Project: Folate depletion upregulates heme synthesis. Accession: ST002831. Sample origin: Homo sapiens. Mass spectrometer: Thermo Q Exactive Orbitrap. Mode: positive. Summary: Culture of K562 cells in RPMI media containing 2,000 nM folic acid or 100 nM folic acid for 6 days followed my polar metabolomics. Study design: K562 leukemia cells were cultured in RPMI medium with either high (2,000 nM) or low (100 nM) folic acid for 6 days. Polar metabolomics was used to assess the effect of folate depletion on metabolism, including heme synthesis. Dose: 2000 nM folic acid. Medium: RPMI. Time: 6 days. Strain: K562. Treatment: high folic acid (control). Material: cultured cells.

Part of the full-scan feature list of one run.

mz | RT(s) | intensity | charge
243.098 | 543 | 6.0e5 | -
277.199 | 543 | 4.6e5 | -
198.098 | 543 | 4.5e5 | -
760.584 | 543 | 4.2e5 | 1
234.077 | 543 | 3.6e5 | -
129.139 | 543 | 3.5e5 | -
180.087 | 543 | 3.0e5 | -
119.045 | 543 | 2.9e5 | -
386.147 | 543 | 2.6e5 | -
259.093 | 543 | 2.6e5 | -
237.196 | 543 | 1.7e5 | -
190.108 | 545 | 5.0e5 | -
184.108 | 545 | 3.9e5 | -
194.085 | 545 | 3.8e5 | -
687.102 | 545 | 3.6e5 | -
72.081 | 545 | 2.9e5 | -
251.000 | 545 | 2.0e5 | -
194.102 | 545 | 1.3e5 | -
82.014 | 545 | 1.2e5 | -
102.055 | 548 | 1.4e6 | -
73.790 | 548 | 1.3e6 | -
73.789 | 548 | 8.4e5 | -
258.062 | 548 | 3.7e5 | -
73.902 | 548 | 2.9e5 | -
249.185 | 548 | 2.3e5 | -
154.101 | 548 | 2.1e5 | -
686.098 | 550 | 1.6e6 | -
171.149 | 550 | 7.5e5 | -
235.634 | 550 | 6.1e5 | -
214.091 | 550 | 4.7e5 | -
147.088 | 550 | 4.3e5 | -
305.098 | 550 | 4.2e5 | -
220.082 | 550 | 3.5e5 | -
85.029 | 550 | 3.0e5 | -
170.045 | 550 | 2.0e5 | -
119.086 | 550 | 1.6e5 | -
226.050 | 552 | 8.7e5 | -
130.042 | 552 | 8.5e5 | -
383.093 | 552 | 5.1e5 | -
147.085 | 554 | 1.6e6 | -
